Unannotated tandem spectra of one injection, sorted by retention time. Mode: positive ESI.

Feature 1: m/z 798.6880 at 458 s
* 741.440, 327
* 625.303, 251
* 542.375, 257
* 537.390, 427
* 389.163, 286
* 388.845, 263
* 387.171, 304
* 381.311, 321
* 372.159, 280
* 371.166, 275
* 331.203, 280
* 329.221, 736
* 321.916, 240
* 217.104, 263
* 144.035, 315
* 143.017, 999
* 117.101, 304
* 115.018, 275

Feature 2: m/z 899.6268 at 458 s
* 541.744, 40
* 540.393, 61
* 539.400, 170
* 538.399, 467
* 537.396, 999
* 533.507, 46
* 524.640, 40
* 521.790, 40
* 489.794, 40
* 454.833, 39
* 387.285, 40
* 385.252, 81
* 385.224, 41
* 384.364, 58
* 369.212, 45
* 313.995, 47
* 288.946, 40
* 184.881, 45

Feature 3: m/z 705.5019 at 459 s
* 703.521, 999
* 703.324, 489
* 667.571, 457
* 590.393, 478
* 566.797, 415
* 538.397, 489
* 537.404, 648
* 401.203, 425
* 370.151, 595
* 348.245, 500
* 343.120, 425
* 321.235, 468
* 317.915, 415
* 237.108, 500
* 226.950, 436
* 220.839, 425
* 161.135, 500
* 158.965, 478

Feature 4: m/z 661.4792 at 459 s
* 600.441, 999
* 589.576, 822
* 581.365, 862
* 577.791, 764
* 498.816, 960
* 459.220, 783
* 378.135, 862
* 334.128, 764
* 307.121, 979
* 271.271, 940
* 270.321, 764
* 265.140, 921
* 240.955, 764
* 227.208, 764
* 201.128, 881
* 172.114, 881
* 160.116, 725
* 158.965, 979

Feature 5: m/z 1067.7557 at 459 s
* 592.804, 154
* 555.374, 261
* 554.385, 158
* 554.345, 154
* 553.374, 999
* 551.402, 190
* 537.393, 415
* 457.196, 154
* 447.915, 205
* 440.194, 150
* 420.934, 209
* 420.860, 162
* 385.208, 150
* 353.820, 146
* 320.867, 166
* 256.283, 233
* 243.938, 182
* 242.846, 194

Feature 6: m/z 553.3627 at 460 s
* 551.639, 556
* 551.455, 462
* 551.361, 349
* 550.707, 443
* 550.654, 999
* 517.329, 368
* 505.354, 471
* 505.219, 396
* 465.270, 349
* 386.309, 358
* 383.299, 490
* 311.313, 386
* 283.257, 434
* 225.121, 396
* 200.859, 349
* 158.110, 415
* 156.951, 386
* 153.093, 405

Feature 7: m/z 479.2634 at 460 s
* 479.265, 999
* 475.036, 83
* 465.502, 131
* 453.361, 180
* 420.370, 39
* 418.450, 210
* 402.247, 105
* 389.233, 175
* 370.809, 202
* 320.763, 110
* 308.115, 158
* 301.220, 197
* 266.093, 22
* 238.176, 118
* 173.118, 79
* 166.089, 105

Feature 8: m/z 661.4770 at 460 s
* 661.483, 999
* 659.087, 106
* 658.402, 112
* 585.369, 129
* 538.413, 115
* 495.239, 98
* 436.161, 109
* 418.177, 95
* 410.803, 95
* 386.231, 101
* 324.836, 129
* 320.860, 101
* 287.149, 98
* 269.859, 109
* 252.880, 154
* 189.086, 109
* 159.113, 104
* 122.847, 140

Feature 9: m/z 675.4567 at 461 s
* 598.905, 270
* 565.324, 222
* 543.306, 285
* 538.396, 534
* 537.393, 999
* 489.304, 270
* 413.368, 285
* 339.028, 227
* 320.845, 233
* 301.136, 254
* 270.985, 270
* 249.214, 206
* 217.107, 270
* 198.116, 259
* 190.231, 285
* 184.892, 233
* 182.187, 222
* 158.959, 233

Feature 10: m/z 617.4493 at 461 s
* 577.321, 585
* 411.151, 272
* 411.145, 358
* 410.152, 443
* 409.151, 999
* 364.182, 284
* 335.225, 335
* 308.161, 318
* 242.955, 897
* 241.966, 602
* 240.960, 715
* 222.952, 482
* 189.952, 312
* 170.933, 278
* 169.934, 460
* 161.112, 267
* 160.930, 278
* 151.048, 284

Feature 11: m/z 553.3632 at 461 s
* 551.634, 554
* 551.354, 841
* 550.616, 999
* 386.216, 435
* 363.426, 504
* 363.214, 445
* 300.246, 475
* 298.345, 465
* 290.331, 564
* 288.006, 534
* 267.107, 435
* 258.973, 475
* 252.094, 435
* 249.211, 445
* 208.143, 524
* 185.078, 761
* 129.989, 475
* 115.973, 583

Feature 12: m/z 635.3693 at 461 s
* 635.375, 943
* 632.425, 777
* 575.356, 682
* 464.255, 420
* 368.181, 404
* 331.122, 420
* 291.156, 404
* 271.123, 619
* 263.056, 468
* 251.094, 951
* 234.087, 650
* 233.079, 714
* 211.095, 999
* 205.082, 602
* 187.081, 412
* 162.929, 412
* 122.096, 420
* 117.071, 420

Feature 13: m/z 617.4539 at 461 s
* 617.462, 999
* 585.388, 107
* 579.332, 197
* 577.338, 210
* 544.095, 113
* 480.779, 99
* 411.137, 88
* 410.145, 107
* 409.149, 183
* 331.133, 90
* 247.060, 95
* 242.963, 88
* 241.970, 88
* 240.962, 536
* 218.929, 109
* 189.946, 84
* 186.946, 144
* 180.938, 86

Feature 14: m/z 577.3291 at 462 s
* 577.325, 792
* 575.407, 895
* 575.371, 877
* 574.427, 999
* 434.238, 415
* 411.141, 396
* 383.740, 434
* 352.846, 386
* 351.129, 358
* 342.887, 405
* 326.258, 500
* 291.109, 377
* 281.294, 358
* 242.961, 886
* 241.962, 358
* 240.956, 754
* 222.962, 396
* 168.941, 349

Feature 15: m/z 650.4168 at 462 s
* 648.444, 654
* 647.459, 422
* 591.404, 345
* 590.393, 999
* 568.416, 410
* 552.512, 274
* 537.404, 291
* 534.352, 268
* 414.295, 262
* 396.268, 280
* 349.203, 315
* 304.152, 291
* 284.149, 600
* 268.165, 309
* 224.083, 339
* 182.080, 291
* 135.044, 262
* 96.077, 285

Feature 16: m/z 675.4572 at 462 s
* 675.463, 658
* 673.564, 207
* 673.451, 197
* 671.474, 269
* 642.403, 212
* 618.388, 191
* 541.121, 207
* 538.406, 342
* 537.395, 999
* 450.146, 191
* 444.236, 197
* 432.266, 223
* 371.152, 269
* 315.230, 191
* 286.852, 217
* 233.992, 228
* 184.884, 233
* 107.965, 197

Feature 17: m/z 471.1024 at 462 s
* 312.790, 474
* 299.071, 453
* 289.948, 443
* 288.016, 525
* 284.021, 474
* 275.106, 360
* 270.026, 412
* 247.947, 371
* 213.972, 484
* 184.890, 319
* 180.924, 577
* 173.113, 463
* 172.117, 566
* 170.018, 309
* 159.085, 536
* 156.142, 381
* 116.055, 999
* 111.114, 556

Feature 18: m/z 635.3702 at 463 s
* 635.379, 604
* 633.451, 486
* 632.438, 652
* 576.376, 342
* 575.338, 604
* 515.345, 342
* 463.228, 342
* 325.162, 331
* 251.096, 999
* 233.087, 711
* 229.210, 353
* 211.099, 545
* 205.090, 871
* 188.080, 438
* 187.072, 539
* 169.086, 326
* 159.085, 599
* 153.058, 385

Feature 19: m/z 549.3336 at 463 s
* 492.348, 514
* 489.316, 466
* 439.235, 582
* 437.218, 999
* 385.470, 504
* 322.128, 446
* 298.347, 815
* 226.088, 951
* 207.057, 495
* 197.089, 427
* 193.017, 446
* 185.082, 882
* 180.954, 427
* 179.071, 669
* 161.055, 892
* 153.081, 485
* 151.081, 456
* 135.083, 582

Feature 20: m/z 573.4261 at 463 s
* 573.431, 999
* 571.381, 139
* 548.986, 114
* 538.290, 102
* 523.296, 105
* 517.403, 97
* 514.442, 107
* 460.308, 97
* 417.983, 97
* 389.250, 124
* 378.189, 107
* 371.166, 107
* 311.307, 95
* 244.854, 97
* 240.957, 165
* 240.103, 109
* 220.094, 114
* 180.040, 119

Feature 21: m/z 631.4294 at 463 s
* 629.421, 863
* 572.382, 604
* 470.795, 567
* 470.204, 629
* 463.225, 678
* 439.276, 592
* 425.351, 592
* 326.166, 567
* 304.976, 579
* 269.150, 592
* 269.103, 691
* 251.095, 999
* 233.074, 641
* 209.081, 974
* 189.092, 567
* 187.074, 567
* 159.079, 666
* 95.046, 617

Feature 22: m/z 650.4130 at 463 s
* 648.448, 558
* 647.445, 999
* 628.752, 375
* 591.396, 674
* 590.402, 724
* 535.335, 558
* 424.232, 391
* 381.063, 475
* 335.187, 491
* 283.272, 366
* 266.133, 375
* 255.227, 333
* 239.160, 408
* 238.149, 358
* 184.887, 383
* 175.078, 366
* 158.962, 350
* 128.070, 333

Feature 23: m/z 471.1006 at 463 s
* 469.367, 199
* 469.272, 267
* 467.829, 193
* 413.308, 216
* 389.815, 227
* 336.012, 221
* 299.003, 204
* 293.174, 250
* 239.093, 210
* 233.023, 250
* 208.086, 187
* 206.973, 233
* 184.903, 193
* 174.107, 193
* 172.115, 999
* 143.015, 210
* 135.081, 193
* 116.052, 426

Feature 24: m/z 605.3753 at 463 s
* 603.342, 385
* 590.626, 311
* 545.411, 295
* 538.399, 720
* 537.399, 999
* 497.485, 303
* 417.320, 418
* 381.309, 262
* 339.128, 279
* 324.177, 352
* 296.924, 450
* 288.125, 279
* 283.257, 319
* 226.956, 319
* 211.108, 319
* 200.964, 270
* 184.898, 450
* 141.051, 369

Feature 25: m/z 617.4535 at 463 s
* 617.458, 727
* 577.339, 488
* 568.619, 216
* 409.148, 460
* 333.820, 203
* 317.919, 239
* 311.307, 244
* 242.957, 272
* 240.961, 999
* 222.950, 216
* 216.984, 203
* 215.264, 230
* 191.924, 230
* 188.930, 216
* 168.945, 272
* 163.962, 198
* 162.960, 267
* 107.965, 203

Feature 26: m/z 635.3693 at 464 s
* 633.425, 466
* 632.446, 779
* 598.926, 508
* 576.347, 500
* 575.364, 440
* 523.269, 449
* 515.332, 610
* 377.207, 559
* 294.928, 415
* 283.262, 559
* 269.099, 686
* 251.094, 999
* 249.108, 457
* 233.082, 559
* 209.090, 517
* 184.992, 415
* 162.092, 449
* 147.008, 432

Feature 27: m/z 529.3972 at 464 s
* 526.415, 469
* 526.223, 494
* 469.371, 518
* 443.059, 568
* 283.268, 592
* 271.094, 568
* 212.162, 580
* 207.067, 987
* 207.022, 629
* 190.062, 691
* 188.088, 469
* 185.101, 568
* 165.124, 530
* 161.057, 863
* 161.029, 654
* 143.015, 999
* 133.067, 444
* 120.990, 506

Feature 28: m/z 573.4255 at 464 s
* 573.429, 999
* 571.503, 165
* 539.847, 174
* 505.350, 148
* 492.308, 186
* 488.311, 148
* 461.261, 148
* 409.747, 161
* 409.147, 174
* 373.213, 190
* 354.715, 165
* 350.131, 169
* 228.154, 220
* 223.051, 169
* 217.128, 174
* 215.901, 220
* 168.936, 207
* 105.109, 229

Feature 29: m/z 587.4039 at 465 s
* 587.411, 999
* 585.356, 81
* 576.543, 77
* 563.500, 120
* 542.421, 77
* 528.215, 83
* 523.296, 102
* 516.701, 85
* 413.256, 79
* 367.140, 81
* 333.285, 128
* 320.867, 94
* 285.153, 77
* 282.269, 105
* 281.298, 87
* 244.929, 83
* 184.894, 94
* 149.134, 79

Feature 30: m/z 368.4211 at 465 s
* 349.148, 958
* 336.220, 937
* 327.173, 693
* 324.335, 693
* 309.911, 102
* 284.357, 306
* 284.297, 856
* 283.267, 489
* 260.747, 632
* 242.146, 816
* 225.194, 774
* 224.146, 917
* 184.884, 265
* 182.094, 999
* 161.130, 693
* 139.002, 550
* 111.022, 347

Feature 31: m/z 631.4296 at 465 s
* 628.914, 689
* 603.709, 774
* 599.925, 718
* 572.393, 703
* 529.314, 647
* 460.268, 633
* 459.275, 914
* 404.207, 985
* 326.162, 661
* 251.095, 718
* 244.135, 999
* 243.949, 661
* 205.082, 647
* 199.028, 647
* 191.073, 703
* 177.127, 605
* 158.962, 619
* 112.937, 872

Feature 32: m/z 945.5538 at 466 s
* 943.727, 107
* 719.465, 62
* 539.401, 78
* 538.397, 308
* 537.396, 999
* 501.263, 61
* 450.982, 52
* 433.156, 90
* 431.165, 270
* 389.917, 57
* 363.878, 56
* 284.850, 64
* 234.983, 62
* 227.077, 164
* 226.953, 108
* 219.745, 62
* 172.118, 103
* 116.054, 70

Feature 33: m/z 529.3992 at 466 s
* 529.406, 999
* 515.290, 156
* 409.343, 144
* 387.139, 160
* 283.260, 358
* 260.095, 177
* 207.060, 181
* 197.979, 193
* 189.047, 185
* 184.883, 152
* 167.067, 321
* 165.052, 152
* 161.067, 156
* 143.017, 173
* 140.154, 201
* 107.967, 160
* 105.073, 156
* 97.029, 156

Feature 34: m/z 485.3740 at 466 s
* 483.409, 690
* 483.344, 999
* 482.806, 817
* 482.653, 654
* 468.391, 490
* 467.363, 744
* 437.275, 617
* 416.173, 581
* 405.282, 581
* 366.125, 545
* 337.209, 617
* 303.143, 708
* 212.127, 744
* 192.945, 672
* 168.966, 490
* 142.934, 853
* 128.957, 472
* 128.070, 617

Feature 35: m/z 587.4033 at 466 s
* 573.712, 782
* 571.416, 579
* 554.806, 738
* 545.335, 550
* 531.358, 593
* 520.289, 579
* 520.158, 579
* 519.876, 536
* 480.277, 536
* 453.653, 507
* 434.292, 507
* 382.291, 623
* 335.260, 623
* 310.323, 608
* 247.095, 623
* 240.232, 536
* 185.892, 709
* 184.893, 999

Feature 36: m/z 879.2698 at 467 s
* 537.387, 21
* 475.102, 80
* 474.105, 202
* 473.104, 572
* 472.104, 192
* 471.105, 999
* 471.004, 23
* 458.490, 20
* 415.158, 21
* 286.038, 97
* 270.024, 20
* 268.024, 31
* 173.116, 26
* 172.116, 473
* 128.141, 59
* 116.924, 21
* 116.054, 121

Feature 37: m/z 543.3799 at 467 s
* 543.388, 999
* 541.364, 107
* 540.358, 107
* 497.390, 113
* 488.288, 86
* 418.205, 102
* 392.720, 86
* 376.371, 92
* 302.859, 130
* 267.026, 96
* 260.124, 84
* 219.059, 86
* 207.070, 84
* 200.854, 94
* 194.111, 88
* 184.892, 171
* 133.062, 100
* 127.912, 98

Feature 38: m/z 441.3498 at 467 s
* 441.356, 999
* 439.509, 99
* 439.379, 159
* 439.317, 88
* 438.495, 106
* 399.267, 113
* 389.100, 148
* 371.188, 290
* 364.653, 113
* 361.263, 99
* 328.711, 145
* 240.914, 102
* 208.921, 99
* 200.132, 81
* 184.897, 159
* 169.104, 184
* 165.095, 127
* 151.964, 99

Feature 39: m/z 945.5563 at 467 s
* 943.714, 212
* 885.616, 137
* 831.594, 209
* 538.395, 472
* 538.069, 172
* 537.394, 999
* 537.324, 203
* 537.136, 249
* 514.797, 126
* 510.872, 123
* 473.843, 137
* 431.169, 160
* 323.149, 126
* 227.076, 137
* 226.954, 215
* 191.031, 120
* 133.984, 137
* 117.090, 140

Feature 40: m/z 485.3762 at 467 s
* 485.381, 999
* 482.264, 314
* 451.375, 154
* 420.096, 203
* 403.317, 224
* 359.189, 265
* 349.802, 259
* 244.169, 293
* 232.794, 230
* 221.128, 293
* 208.858, 245
* 198.977, 210
* 184.900, 175
* 160.184, 238
* 139.138, 168
* 119.010, 356

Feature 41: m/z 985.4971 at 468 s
* 539.416, 151
* 537.393, 179
* 475.083, 261
* 474.112, 283
* 473.105, 342
* 472.108, 396
* 471.105, 999
* 399.124, 151
* 349.806, 195
* 343.344, 151
* 290.025, 145
* 286.035, 192
* 265.970, 154
* 218.002, 166
* 172.114, 826
* 156.991, 185
* 128.143, 324
* 116.054, 317

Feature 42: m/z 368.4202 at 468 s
* 368.425, 999
* 366.251, 79
* 366.091, 111
* 341.411, 108
* 339.156, 79
* 313.871, 111
* 282.279, 133
* 268.276, 158
* 187.870, 158
* 184.892, 65
* 162.099, 144

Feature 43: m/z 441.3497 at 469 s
* 441.349, 999
* 439.291, 239
* 439.246, 175
* 436.219, 207
* 372.148, 181
* 369.898, 175
* 344.204, 207
* 227.115, 128
* 214.248, 197
* 182.061, 207
* 181.043, 175
* 163.908, 181
* 153.057, 494
* 135.044, 223
* 129.054, 223
* 121.982, 144
* 114.853, 239
* 107.053, 159

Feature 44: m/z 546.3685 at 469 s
* 546.375, 725
* 544.386, 398
* 543.580, 258
* 543.393, 999
* 513.336, 295
* 434.248, 258
* 281.136, 236
* 227.088, 258
* 207.066, 290
* 205.052, 274
* 201.080, 274
* 183.071, 419
* 179.071, 344
* 165.059, 419
* 162.059, 279
* 161.062, 258
* 136.896, 269
* 135.083, 247

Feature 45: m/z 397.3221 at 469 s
* 397.328, 999
* 379.169, 152
* 311.293, 174
* 310.304, 121
* 284.924, 84
* 240.140, 200
* 155.843, 84
* 139.171, 116

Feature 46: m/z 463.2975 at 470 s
* 463.302, 999
* 461.264, 147
* 460.316, 160
* 417.205, 124
* 391.234, 124
* 353.179, 160
* 352.186, 147
* 351.178, 353
* 341.293, 165
* 238.852, 142
* 181.039, 202
* 173.076, 156
* 157.076, 192
* 146.867, 165
* 142.128, 170
* 136.109, 147
* 129.987, 151
* 127.130, 142

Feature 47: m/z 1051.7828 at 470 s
* 938.639, 41
* 698.754, 37
* 698.312, 41
* 664.786, 36
* 539.391, 128
* 539.259, 35
* 538.394, 301
* 537.395, 999
* 392.779, 41
* 389.712, 36
* 385.821, 36
* 369.805, 34
* 369.224, 51
* 265.979, 44
* 254.822, 37
* 226.948, 49
* 140.831, 46
* 135.006, 36

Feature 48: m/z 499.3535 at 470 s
* 499.358, 999
* 497.331, 346
* 496.369, 314
* 461.320, 475
* 460.311, 693
* 459.331, 475
* 439.163, 338
* 391.215, 395
* 269.160, 314
* 252.882, 322
* 235.102, 435
* 226.964, 362
* 184.903, 322
* 161.135, 443
* 159.965, 314
* 158.963, 322
* 139.074, 379
* 116.056, 346

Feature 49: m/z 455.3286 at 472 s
* 455.333, 999
* 453.356, 180
* 451.654, 167
* 447.973, 86
* 400.122, 154
* 393.225, 120
* 368.161, 171
* 343.185, 150
* 340.143, 176
* 254.768, 120
* 252.954, 189
* 197.917, 64
* 184.892, 253
* 180.935, 171
* 168.961, 197
* 156.923, 189
* 137.868, 219
* 135.080, 107

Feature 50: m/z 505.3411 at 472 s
* 505.335, 999
* 503.353, 394
* 503.317, 798
* 393.225, 350
* 392.199, 350
* 391.219, 789
* 373.231, 315
* 371.161, 570
* 279.086, 412
* 234.891, 307
* 226.940, 359
* 222.851, 447
* 194.030, 421
* 185.892, 386
* 184.890, 377
* 140.144, 430
* 134.967, 403
* 129.980, 394

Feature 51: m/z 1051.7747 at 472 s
* 845.150, 56
* 699.404, 78
* 656.310, 58
* 540.398, 100
* 539.409, 170
* 539.402, 78
* 538.397, 227
* 538.058, 73
* 537.392, 999
* 525.761, 68
* 508.705, 53
* 453.237, 62
* 439.158, 60
* 396.432, 55
* 359.879, 56
* 284.817, 58
* 273.109, 55
* 101.974, 56

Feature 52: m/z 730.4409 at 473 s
* 730.448, 999
* 728.497, 783
* 728.008, 440
* 727.495, 277
* 723.658, 245
* 694.416, 253
* 671.431, 241
* 670.422, 261
* 646.441, 208
* 388.190, 220
* 371.151, 347
* 346.160, 261
* 328.161, 220
* 307.166, 228
* 300.163, 526
* 266.727, 212
* 144.093, 208
* 117.038, 204

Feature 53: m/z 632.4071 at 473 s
* 630.419, 766
* 630.370, 533
* 629.403, 933
* 574.394, 544
* 572.378, 599
* 565.130, 555
* 545.417, 566
* 481.233, 533
* 414.178, 522
* 294.178, 888
* 293.169, 777
* 266.135, 522
* 248.129, 533
* 226.956, 622
* 199.140, 610
* 165.083, 522
* 158.971, 999
* 105.073, 577

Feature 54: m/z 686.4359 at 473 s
* 686.445, 999
* 684.528, 115
* 683.102, 123
* 619.468, 158
* 514.184, 132
* 427.875, 126
* 354.310, 129
* 287.156, 112
* 283.262, 155
* 265.963, 123
* 231.130, 152
* 227.949, 121
* 226.953, 118
* 225.070, 123
* 181.940, 144
* 180.895, 118
* 178.935, 123
* 127.148, 123

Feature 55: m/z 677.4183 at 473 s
* 675.483, 999
* 620.018, 379
* 619.412, 448
* 618.404, 465
* 617.406, 379
* 603.338, 422
* 583.921, 379
* 565.294, 508
* 505.282, 818
* 502.258, 379
* 396.131, 405
* 349.241, 413
* 241.035, 405
* 235.117, 405
* 233.077, 689
* 223.104, 422
* 200.958, 370
* 167.993, 388

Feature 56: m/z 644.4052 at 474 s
* 642.422, 999
* 587.415, 286
* 584.390, 419
* 535.316, 470
* 534.296, 306
* 475.293, 353
* 474.274, 384
* 320.150, 694
* 302.135, 337
* 284.267, 321
* 283.257, 274
* 280.159, 274
* 274.150, 282
* 246.153, 427
* 234.150, 380
* 229.119, 321
* 228.137, 368
* 176.148, 364

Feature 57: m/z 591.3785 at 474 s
* 591.387, 999
* 589.416, 538
* 588.851, 183
* 588.557, 183
* 588.448, 247
* 480.266, 231
* 479.268, 366
* 398.023, 199
* 393.261, 231
* 371.269, 179
* 349.854, 187
* 349.118, 175
* 309.322, 171
* 292.874, 179
* 282.279, 203
* 193.125, 195
* 184.890, 362
* 158.102, 199

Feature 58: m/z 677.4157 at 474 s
* 675.469, 999
* 643.438, 460
* 642.436, 729
* 617.404, 759
* 613.368, 609
* 565.289, 539
* 512.804, 549
* 505.265, 639
* 458.793, 479
* 451.240, 490
* 337.864, 460
* 279.082, 659
* 261.081, 530
* 218.929, 479
* 199.109, 439
* 187.066, 469
* 158.967, 469
* 107.967, 450

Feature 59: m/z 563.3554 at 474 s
* 561.397, 497
* 560.393, 702
* 503.335, 511
* 452.236, 244
* 451.229, 261
* 448.268, 317
* 391.213, 564
* 339.103, 185
* 236.127, 197
* 219.067, 200
* 209.123, 173
* 199.092, 209
* 198.091, 229
* 197.080, 999
* 184.887, 223
* 179.071, 620
* 151.077, 529
* 105.070, 323

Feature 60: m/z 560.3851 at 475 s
* 558.380, 388
* 504.335, 200
* 503.332, 247
* 502.337, 200
* 451.234, 349
* 449.276, 243
* 448.265, 526
* 391.215, 253
* 337.144, 191
* 276.122, 309
* 236.130, 404
* 197.080, 999
* 194.125, 233
* 181.120, 279
* 180.066, 240
* 179.071, 812
* 151.073, 361
* 105.069, 227

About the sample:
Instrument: maXis
Run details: material: natural product library compound MLS000876987; run type: standard; method: Bruker maXis qTOF, positive ESI, C18 reversed phase LC-MS/MS
Data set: NIH Natural Products Library
Repository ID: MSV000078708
